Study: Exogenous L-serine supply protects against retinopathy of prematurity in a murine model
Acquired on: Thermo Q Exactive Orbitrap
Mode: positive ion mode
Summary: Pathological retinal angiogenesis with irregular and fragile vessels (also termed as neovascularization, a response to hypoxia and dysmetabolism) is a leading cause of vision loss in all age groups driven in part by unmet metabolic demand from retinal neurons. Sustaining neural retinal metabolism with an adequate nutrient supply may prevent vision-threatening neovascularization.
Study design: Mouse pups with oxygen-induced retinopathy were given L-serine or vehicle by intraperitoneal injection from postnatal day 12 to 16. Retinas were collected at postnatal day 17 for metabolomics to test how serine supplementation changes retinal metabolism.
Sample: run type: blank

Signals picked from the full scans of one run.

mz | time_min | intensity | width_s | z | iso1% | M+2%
156.149 | 2.40 | 5.7e3 | 51 | - | - | -
145.013 | 2.42 | 4.1e4 | 36 | - | - | -
391.959 | 2.42 | 1.9e4 | 96 | - | - | -
250.085 | 2.42 | 1.0e4 | 61 | - | - | -
429.011 | 2.42 | 9.2e3 | 158 | - | - | -
273.039 | 2.42 | 8.7e3 | 154 | - | - | -
751.565 | 2.42 | 7.8e3 | 42 | - | - | -
113.046 | 2.42 | 7.5e3 | 17 | - | - | -
274.931 | 2.42 | 6.6e3 | 25 | - | - | -
368.424 | 2.42 | 6.5e3 | 32 | - | - | -
189.002 | 2.42 | 6.4e3 | 10 | - | - | -
112.062 | 2.42 | 5.8e3 | 18 | - | - | -
283.011 | 2.42 | 5.6e3 | 25 | - | - | -
238.914 | 2.44 | 7.1e3 | 57 | - | - | -
85.051 | 2.44 | 6.6e3 | 5 | - | - | -
354.405 | 2.44 | 5.5e3 | 43 | - | - | -
128.082 | 2.46 | 4.5e4 | 10 | - | - | -
89.035 | 2.46 | 4.1e4 | 5 | - | - | -
116.082 | 2.46 | 4.0e4 | 5 | - | - | -
141.077 | 2.46 | 3.6e4 | 5 | - | - | -
156.076 | 2.46 | 3.4e4 | 7 | - | - | -
155.092 | 2.46 | 3.3e4 | 5 | - | - | -
103.050 | 2.46 | 3.2e4 | 8 | - | - | -
103.087 | 2.46 | 2.8e4 | 8 | - | - | -
142.061 | 2.46 | 2.4e4 | 5 | - | - | -
131.081 | 2.46 | 2.4e4 | 5 | - | - | -
115.050 | 2.46 | 2.1e4 | 7 | - | - | -
100.040 | 2.46 | 1.8e4 | 12 | - | - | -
133.061 | 2.46 | 1.3e4 | 7 | - | - | -
71.061 | 2.46 | 1.2e4 | 12 | - | - | -
197.103 | 2.46 | 1.1e4 | 21 | - | - | -
74.072 | 2.46 | 1.1e4 | 56 | - | - | -
212.896 | 2.46 | 9.7e3 | 135 | - | - | -
130.097 | 2.46 | 9.5e3 | 10 | - | - | -
113.035 | 2.46 | 6.2e3 | 13 | - | - | -
122.059 | 2.46 | 6.2e3 | 36 | - | - | -
83.086 | 2.46 | 5.6e3 | 21 | - | - | -
244.190 | 2.48 | 6.3e3 | 103 | - | - | -
200.058 | 2.48 | 6.1e3 | 62 | - | - | -
571.428 | 2.48 | 5.6e3 | 17 | - | - | -
